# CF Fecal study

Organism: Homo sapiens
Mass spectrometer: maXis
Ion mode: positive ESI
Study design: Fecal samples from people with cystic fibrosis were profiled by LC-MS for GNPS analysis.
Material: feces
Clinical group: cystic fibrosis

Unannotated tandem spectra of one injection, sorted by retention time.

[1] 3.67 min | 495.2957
100.0764:6 112.1107:11 129.1361:6 155.1192:5 213.0929:5 225.0884:5 226.0942:6 229.2027:6 255.0992:7 368.1828:5 421.2087:8 478.2668:6 493.2724:5 495.2953:100

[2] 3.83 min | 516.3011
99.0426:8 129.0539:6 131.0711:4 133.0872:7 155.0686:11 177.1141:11 199.0992:7 221.1324:4 229.1535:9 243.1195:4 261.1333:7 305.1621:7 306.1650:4 331.1692:5 349.1823:6 393.2087:4 411.2215:6 481.2718:4 499.2747:100 500.2761:35 501.2762:10 516.2992:56

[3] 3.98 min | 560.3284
99.0427:5 111.0455:4 133.0852:8 137.0594:4 155.0652:4 173.0765:3 177.1095:5 217.1026:3 305.1600:4 331.1749:3 349.1834:3 385.0769:3 393.2082:3 403.0946:5 405.0966:3 437.2432:3 455.2518:3 543.2999:100 544.3037:23 545.3078:7 558.1921:3 560.3242:35

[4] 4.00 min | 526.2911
525.2874:100 526.2883:23

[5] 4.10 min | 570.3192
245.1099:30 567.3635:23 570.3209:100

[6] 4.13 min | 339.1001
121.0283:40 122.0296:10 128.0512:21 174.0569:26 178.0476:14 189.0681:5 207.0759:8 221.0964:6 293.0913:8 321.0932:6 337.2689:6 339.0993:100

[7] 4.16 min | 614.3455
181.0481:9 594.3516:6 595.3657:10 611.3900:18 614.3426:100

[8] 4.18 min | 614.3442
181.0488:12 517.2446:8 611.3940:8 614.3411:100

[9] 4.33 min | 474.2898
133.0851:29 137.0598:13 155.0728:9 177.1137:19 195.1211:16 239.1479:14 243.1209:11 272.1547:9 283.1740:12 287.1452:17 327.2069:6 331.1774:7 375.2052:10 382.2167:7 413.2399:10 457.2647:100 457.7646:45 458.2631:11 458.7670:8 465.7775:25 466.2739:14 468.2469:15

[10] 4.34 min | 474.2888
99.0468:8 111.0422:10 133.0836:22 168.1225:7 177.1121:17 195.1236:19 239.1484:6 243.1231:7 283.1726:12 287.1475:9 294.1699:6 413.2366:11 435.2503:9 457.2618:100 457.7634:58 458.2671:15 459.2776:6 465.7735:19 466.2766:19 466.7758:8 468.2545:18 468.7556:6

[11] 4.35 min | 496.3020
111.0438:9 133.0844:14 151.0963:9 155.0682:7 195.1201:7 199.0955:8 239.1457:9 287.1469:6 327.2012:5 338.1931:7 360.2043:7 457.7675:6 479.2788:100 479.7767:46 480.2798:10 480.7738:7 487.7885:26 488.2934:20 488.7927:6 490.2699:16 490.7671:5 491.2741:4

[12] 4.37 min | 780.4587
111.0433:4 129.0527:3 133.0833:10 137.0581:4 155.0702:5 173.0812:6 177.1114:4 763.4305:23 764.4423:9 765.4283:4 780.4579:100

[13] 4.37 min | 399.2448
111.0415:6 133.0854:20 155.0696:6 175.0950:4 177.1128:12 195.1217:4 197.1086:4 219.1230:14 221.1345:5 241.1340:17 263.1469:19 285.1617:12 305.1617:4 307.1744:10 329.1860:5 371.2237:5 382.2186:100 382.7188:29 383.2256:12 390.7324:15 391.2367:13 393.2110:9

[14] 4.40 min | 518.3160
111.0436:8 133.0849:27 177.1114:14 195.1214:11 239.1452:13 243.1183:10 283.1716:8 287.1451:8 327.2003:8 375.1909:9 448.2619:9 457.2698:15 457.7613:8 501.2901:100 501.7886:84 502.2903:26 502.7961:8 509.8025:60 510.3008:42 510.8055:15 512.2834:18 518.3163:9

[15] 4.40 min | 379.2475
102.0675:4 124.0790:5 133.0846:40 134.0861:4 155.0976:19 177.1108:53 199.1241:22 219.1227:5 221.1373:38 232.1244:4 243.1509:19 263.1495:4 265.1625:22 318.1936:7 340.2058:6 353.2187:4 360.2046:6 362.2214:100 362.7243:30 370.7331:9 371.2296:5 373.2101:5

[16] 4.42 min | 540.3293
133.0843:36 155.0712:11 177.1098:15 195.1188:12 199.0992:8 239.1460:21 243.1217:8 327.2048:14 331.1713:14 479.2770:10 501.7947:7 523.3030:100 523.8029:53 524.3091:22 525.2999:11 531.8153:79 532.3176:62 532.8219:18 533.3135:11 534.2959:13 534.8058:9 540.3333:17

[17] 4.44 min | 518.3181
111.0447:4 133.0853:18 137.0605:5 155.0701:8 177.1110:6 195.1210:10 239.1492:8 243.1219:4 287.1501:5 327.2000:4 331.1752:4 457.2638:5 479.2788:4 501.2921:100 501.7946:49 502.2924:17 502.7974:6 509.8043:52 510.3070:27 510.8056:12 512.2821:12 518.3209:4

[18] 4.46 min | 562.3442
111.0434:11 113.0578:8 131.0703:8 133.0855:49 137.0592:14 155.0692:10 177.1116:16 195.1238:15 239.1489:9 243.1210:9 287.1475:11 305.1590:8 375.2014:8 545.3165:55 545.8199:35 546.3238:13 553.8302:100 554.3307:51 554.8344:22 556.3069:14 556.8008:8 562.3453:18

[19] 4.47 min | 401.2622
102.0668:11 124.0799:6 133.0854:51 155.0974:12 177.1110:63 195.1209:6 199.1251:28 210.1150:6 219.1213:7 221.1373:44 243.1498:19 265.1633:18 340.2084:10 362.2234:10 382.2187:6 382.7173:6 384.2351:100 384.7367:47 385.2348:7 392.7479:29 393.2458:13 394.2524:6

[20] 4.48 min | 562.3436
133.0855:39 137.0586:10 177.1108:33 195.1199:15 199.0944:10 221.1362:10 239.1472:11 283.1737:9 287.1465:10 338.1939:11 375.2053:11 543.3091:9 545.3168:84 545.8189:66 546.3204:22 553.8290:100 554.3300:93 554.8334:27 555.3374:12 556.3083:21 556.8087:9 562.3397:51

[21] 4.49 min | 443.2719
133.0861:21 155.0720:5 166.0904:5 173.0783:6 175.0962:6 177.1113:13 195.1221:5 219.1223:6 241.1335:12 263.1478:12 285.1604:11 293.6807:6 307.1734:14 315.6828:5 329.1873:5 382.2193:6 426.2457:100 426.7463:26 427.2484:14 434.7591:39 435.2584:19 435.7633:7

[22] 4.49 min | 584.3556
133.0849:42 155.0699:16 175.0975:9 177.1111:17 195.1232:11 199.0931:10 221.1383:11 239.1485:23 283.1752:13 287.1472:11 349.1796:12 419.2308:9 434.7633:9 567.3311:57 567.8266:36 568.3359:25 575.8425:84 576.3439:100 576.8459:26 578.3176:19 578.8184:10 584.3591:24

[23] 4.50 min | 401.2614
124.0809:8 133.0849:37 155.0982:18 175.0965:6 177.1109:64 178.1124:7 199.1251:46 221.1381:42 232.1264:7 243.1521:24 265.1654:11 266.1661:7 309.1913:7 362.2239:9 382.2183:12 384.2345:100 384.7361:19 385.2367:23 392.7461:27 393.2445:21 394.2497:8 397.2419:7

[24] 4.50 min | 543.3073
133.0849:45 155.0711:12 177.1109:33 195.1236:20 239.1511:13 243.1192:16 283.1707:16 287.1500:13 331.1718:15 349.1884:13 371.2258:12 523.3022:92 523.8054:94 524.3048:70 524.8072:23 531.8170:100 532.3171:85 532.8220:47 533.3205:15 534.2927:58 534.7970:47 540.8315:15

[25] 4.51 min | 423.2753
102.0669:7 133.0853:52 155.0966:10 177.1109:49 199.1248:24 221.1374:40 241.1313:6 243.1500:33 265.1642:22 287.1749:8 309.1890:10 384.2323:7 384.7385:9 404.2335:10 404.7334:12 406.2482:100 406.7505:29 407.2519:13 414.7630:51 415.2610:25 415.7553:6 423.2768:8

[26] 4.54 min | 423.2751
102.0666:9 133.0850:54 134.0865:8 146.0903:9 155.0967:13 177.1112:62 199.1234:27 221.1384:52 232.1262:11 243.1520:37 254.1465:9 265.1638:26 287.1741:9 362.2255:11 384.2326:10 406.2492:100 406.7498:33 407.2524:15 414.7612:56 415.2607:26 415.7704:8 417.2391:8

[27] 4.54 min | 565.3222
111.0437:12 133.0860:65 177.1103:28 195.1229:16 239.1476:12 243.1197:12 283.1747:12 327.1996:14 545.3175:92 545.8191:88 546.3193:62 546.8198:17 553.8296:86 554.3317:100 554.8330:48 555.3325:18 556.3077:58 556.8104:30 557.3149:11 562.3420:22 562.8467:13 563.3448:21

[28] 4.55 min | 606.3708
111.0443:5 133.0853:31 137.0593:5 155.0690:9 177.1103:16 195.1225:6 199.0956:6 221.1356:6 239.1477:10 243.1207:5 283.1750:6 331.1736:5 375.2004:6 589.3409:41 589.8434:27 590.3456:10 597.8566:100 598.3574:70 598.8616:17 599.3554:7 600.3314:13 606.3680:42

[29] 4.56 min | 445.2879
102.0667:22 133.0849:58 155.0965:16 177.1116:60 199.1248:29 221.1379:50 243.1503:35 265.1638:23 309.1879:13 426.2460:18 426.7441:14 428.2616:100 428.7623:56 429.2654:20 429.7655:11 434.7585:14 435.2585:11 436.7742:94 437.2769:38 437.7735:14 439.2523:11 439.7621:14

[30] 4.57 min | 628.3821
125.0623:9 133.0854:64 155.0689:9 177.1120:16 221.1368:12 239.1496:13 283.1751:12 287.1455:13 371.2243:11 375.1994:9 415.2486:10 611.3571:32 611.8577:26 612.3534:9 617.8666:9 619.8679:100 620.3723:87 620.8683:44 621.3722:10 621.9017:8 622.3411:21 628.3864:60

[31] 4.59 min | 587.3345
113.0589:8 133.0858:43 155.0686:8 177.1105:16 195.1204:11 243.1232:10 327.1994:7 331.1788:7 567.3306:78 567.8324:53 568.3304:40 568.8321:9 575.8422:100 576.3436:70 576.8452:55 577.3470:14 578.3191:33 578.8208:25 584.3536:21 584.8558:20 585.3593:15 587.3279:10

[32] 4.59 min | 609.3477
133.0847:54 177.1100:15 195.1208:9 283.1762:8 287.1471:10 371.2249:7 437.2384:7 589.3412:51 589.8440:43 590.3483:26 590.8463:10 597.8551:100 598.3560:97 598.8592:63 599.3601:15 600.3338:26 600.8342:16 601.3345:14 606.3706:38 606.8717:19 607.3751:27 609.3412:9

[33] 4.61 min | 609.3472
133.0852:34 137.0570:7 177.1109:17 195.1214:8 199.0948:8 239.1486:9 243.1203:8 589.3420:71 589.8422:44 590.3438:24 590.8472:8 597.8561:100 598.3570:80 598.8586:53 599.3588:9 600.3333:20 600.8339:14 601.3349:9 606.3690:34 606.8685:22 607.3711:18 609.3422:10

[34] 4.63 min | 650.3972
111.0435:13 133.0858:41 137.0592:6 177.1119:21 195.1200:8 199.0950:9 221.1386:6 239.1481:10 283.1768:9 287.1483:6 327.2027:7 331.1758:7 375.2019:8 633.3676:14 633.8699:15 634.3715:6 641.8827:100 642.3853:66 642.8857:18 643.3880:12 644.3610:8 650.3959:72

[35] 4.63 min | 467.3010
102.0679:12 133.0855:55 134.0903:11 177.1116:49 199.1210:14 221.1373:30 243.1503:27 265.1627:16 309.1903:15 317.6997:11 353.2136:13 448.2596:14 450.2760:100 450.7746:40 451.2761:15 457.2706:12 458.2743:12 458.7880:75 459.2896:53 459.7861:20 461.2671:18 467.3024:21

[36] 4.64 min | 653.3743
133.0850:37 137.0572:7 155.0686:10 177.1120:31 195.1229:9 239.1473:12 283.1743:14 327.2025:9 463.2573:7 633.3663:38 633.8683:28 634.3707:12 641.8849:100 642.3831:65 642.8849:38 643.3911:17 644.3572:11 644.8581:14 650.3963:71 650.8983:55 651.3976:36 653.3721:14

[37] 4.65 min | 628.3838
111.0437:4 113.0584:3 131.0703:3 133.0852:36 134.0889:3 155.0698:6 177.1113:12 195.1219:4 199.0943:4 243.1226:6 283.1731:4 331.1748:4 611.3543:33 611.8564:21 612.3558:9 619.8691:100 620.3705:61 620.8738:20 621.3708:6 622.3461:9 622.8451:4 628.3824:41

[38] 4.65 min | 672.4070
111.0420:9 131.0699:11 133.0858:100 155.0680:10 175.0957:13 177.1114:36 195.1234:12 199.0960:9 239.1477:11 283.1742:12 327.2026:15 371.2281:10 375.2005:14 655.3795:17 655.8812:12 656.3923:9 663.8950:81 664.3912:63 664.8933:30 665.4041:15 666.3765:11 672.4080:82

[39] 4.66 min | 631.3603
113.0586:5 133.0857:29 155.0697:5 177.1112:17 239.1477:6 283.1742:6 287.1453:6 327.1997:5 611.3561:32 611.8572:25 612.3586:17 619.8689:100 620.3710:67 620.8724:51 621.3729:12 622.3431:14 622.8467:12 623.3501:6 628.3814:38 628.8845:29 629.3835:18 631.3625:8

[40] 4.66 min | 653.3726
133.0847:37 177.1112:12 195.1232:6 239.1462:6 243.1269:7 287.1463:6 327.2002:6 331.1742:8 419.2209:7 633.3674:28 633.8728:16 634.3749:7 641.8829:100 642.3801:68 642.8834:27 643.3840:14 644.3550:9 644.8584:9 650.3941:65 650.8971:32 651.3965:28 653.3741:12

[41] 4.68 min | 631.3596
133.0852:33 155.0700:7 177.1108:22 239.1487:11 243.1211:6 283.1727:7 327.2041:6 375.2020:5 611.3542:39 611.8568:24 612.3559:16 612.8588:7 619.8682:100 620.3698:61 620.8683:40 621.3754:17 622.3436:20 622.8490:14 628.3814:53 628.8824:36 629.3811:25 631.3561:18

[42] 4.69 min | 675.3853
111.0435:7 131.0699:9 133.0850:33 155.0694:7 177.1111:20 195.1205:7 239.1446:11 283.1741:8 371.2245:5 655.3746:27 655.8818:13 656.3808:6 663.8916:100 664.3942:64 664.8967:42 665.4026:15 666.3685:10 666.8743:8 672.4073:76 672.9114:60 673.4047:41 675.3802:11

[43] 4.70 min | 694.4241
131.0681:7 133.0859:60 137.0603:9 155.0680:8 175.0950:7 177.1118:29 195.1234:11 199.0955:7 239.1482:13 283.1767:13 287.1487:8 327.2008:12 375.2011:8 415.2567:7 677.3995:9 677.8975:12 685.9109:83 686.4119:48 686.9144:24 687.4181:12 688.3871:7 694.4238:100

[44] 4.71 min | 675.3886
133.0858:36 155.0684:6 177.1121:20 199.0946:5 221.1378:5 243.1203:8 283.1774:6 375.2032:5 655.3841:23 655.8865:23 656.3909:12 663.8981:92 664.4000:77 664.9016:44 665.4013:12 666.3777:12 666.8789:8 667.3745:6 672.4100:100 672.9124:56 673.4148:40 675.3887:16

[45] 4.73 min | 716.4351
111.0407:7 113.0575:8 133.0852:30 134.0885:10 155.0726:9 177.1110:32 181.0866:8 199.0926:8 221.1340:10 239.1488:11 283.1760:9 327.2004:11 331.1754:12 371.2206:8 588.8693:7 699.4103:14 699.9136:7 707.9197:59 708.4271:36 708.9248:25 709.4213:9 716.4338:100

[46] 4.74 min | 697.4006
133.0847:63 155.0698:9 177.1112:40 195.1215:8 239.1507:10 265.1653:8 283.1735:8 327.2003:8 344.2239:8 371.2257:8 677.3978:20 677.8935:24 678.4064:9 685.9093:74 686.4103:83 686.9109:51 687.4102:18 688.8832:9 694.4215:92 694.9238:100 695.4269:53 697.3992:13

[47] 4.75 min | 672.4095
113.0584:4 131.0692:4 133.0856:52 137.0587:5 155.0700:7 177.1113:24 195.1205:5 221.1365:5 239.1486:8 243.1199:4 283.1724:7 287.1475:7 655.3801:22 655.8829:10 656.3843:5 663.8951:100 664.3965:72 664.8977:32 665.3969:7 666.3764:7 666.8737:5 672.4086:95

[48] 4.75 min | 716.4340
111.0434:5 131.0685:6 133.0848:44 137.0599:5 155.0697:6 175.0950:5 177.1109:17 195.1233:7 199.0945:6 243.1197:7 283.1749:8 287.1463:5 327.2000:5 699.4097:9 699.9047:8 700.4140:5 707.9193:74 708.4208:49 708.9226:28 709.4172:9 710.3950:5 716.4338:100

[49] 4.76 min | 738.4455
131.0677:8 133.0859:44 175.0984:7 177.1110:39 195.1228:8 221.1368:10 225.1095:7 239.1481:10 283.1722:13 327.2010:10 375.2051:14 393.2098:9 432.2767:9 463.2447:9 721.4101:9 721.9166:7 722.4262:8 729.9294:46 730.4335:27 730.9398:31 731.4411:9 738.4485:100

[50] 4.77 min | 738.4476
99.0436:7 111.0447:7 131.0693:10 133.0850:49 134.0875:10 139.0732:6 155.0693:13 177.1101:26 221.1378:8 239.1475:8 283.1739:12 327.1980:13 331.1722:7 349.1769:7 371.2283:7 419.2224:7 721.4291:7 729.9370:56 730.4375:39 730.9319:18 731.4313:9 738.4484:100

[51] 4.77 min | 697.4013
113.0576:8 133.0854:61 155.0691:8 177.1111:23 195.1230:6 239.1484:9 243.1222:6 283.1746:6 327.2015:6 677.3934:15 677.8964:21 678.3963:7 685.9084:85 686.4124:86 686.9119:35 687.4116:12 688.3861:10 688.8894:7 694.4210:100 694.9247:92 695.4243:42 697.3964:15

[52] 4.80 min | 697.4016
133.0854:52 134.0882:9 137.0595:8 155.0708:9 175.0965:10 177.1121:26 195.1209:8 239.1478:13 283.1745:11 677.3980:16 677.8973:21 678.3983:9 685.9101:83 686.4114:75 686.9121:37 687.4117:15 687.9226:8 688.8875:8 694.4225:71 694.9227:100 695.4268:46 697.4045:21

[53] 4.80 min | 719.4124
133.0855:53 155.0701:9 175.0955:9 177.1114:26 178.1139:6 199.0962:6 221.1388:6 239.1500:6 283.1743:8 327.1990:7 699.4092:15 699.9130:16 707.9243:71 708.4230:74 708.9267:29 709.4265:16 710.3953:6 710.9002:7 716.4371:97 716.9365:100 717.4388:51 719.4183:16

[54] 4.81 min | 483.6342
99.0450:22 133.0847:100 177.1119:85 195.1223:46 221.1355:32 239.1495:48 283.1732:46 327.2011:33 371.2257:29 387.2303:19 393.2150:21 415.2505:48 459.2820:33 466.9409:94 467.2754:48 472.2804:69 472.9492:20 473.2960:20 473.9377:30 474.2656:17 477.9565:19 481.2641:24

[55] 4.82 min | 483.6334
133.0850:100 137.0607:18 177.1111:61 195.1227:19 199.0934:18 221.1374:13 239.1494:27 283.1725:28 327.2007:25 371.2285:31 393.2115:14 415.2514:32 437.2496:12 459.2796:31 466.9413:70 467.2750:31 472.2813:43 472.9545:17 473.9332:19 474.2682:20 476.3043:14 481.2654:12

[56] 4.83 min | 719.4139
131.0681:8 133.0857:57 155.0700:12 177.1116:23 199.1003:5 243.1228:7 283.1750:8 375.2036:6 419.2296:7 699.4050:15 699.9131:17 700.4127:13 707.9212:67 708.4222:81 708.9245:42 709.4280:17 710.3969:11 710.8976:6 716.4362:100 716.9374:96 717.4374:43 719.4124:20

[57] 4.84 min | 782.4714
113.0582:8 133.0850:70 155.0698:12 175.0952:11 177.1111:49 178.1155:6 221.1366:11 239.1477:8 243.1195:7 265.1647:6 283.1734:22 327.2050:14 371.2246:8 415.2501:12 419.2250:7 459.2808:8 507.2862:13 773.9561:25 774.4666:26 774.9545:12 775.4436:7 782.4728:100

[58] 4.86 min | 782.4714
111.0432:6 131.0680:10 133.0859:84 134.0880:7 135.1045:9 175.0984:10 177.1113:26 195.1199:8 221.1322:9 283.1710:11 327.1991:10 371.2227:12 375.1946:8 419.2270:8 463.2443:6 765.9565:8 773.9565:28 774.4677:27 774.9572:13 775.4671:15 780.4688:8 782.4687:100

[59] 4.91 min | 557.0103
133.0851:100 137.0564:17 175.0940:13 177.1095:66 221.1379:19 239.1452:14 283.1758:12 327.1965:17 371.2248:18 415.2563:16 459.2820:12 476.3051:13 539.9851:23 540.3124:20 545.6619:89 545.9965:49 546.3314:44 546.6717:11 547.3285:12 551.3298:23 551.6691:20 553.3182:17

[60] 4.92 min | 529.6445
133.0848:100 137.0576:14 177.1113:80 221.1386:17 239.1508:14 283.1754:24 327.1988:31 371.2268:24 415.2587:26 459.2803:19 503.3071:14 510.9653:43 511.3030:18 516.3080:78 516.9771:43 517.3148:27 517.9591:20 518.2941:19 521.9846:33 522.3157:35 522.6506:15 525.2888:14
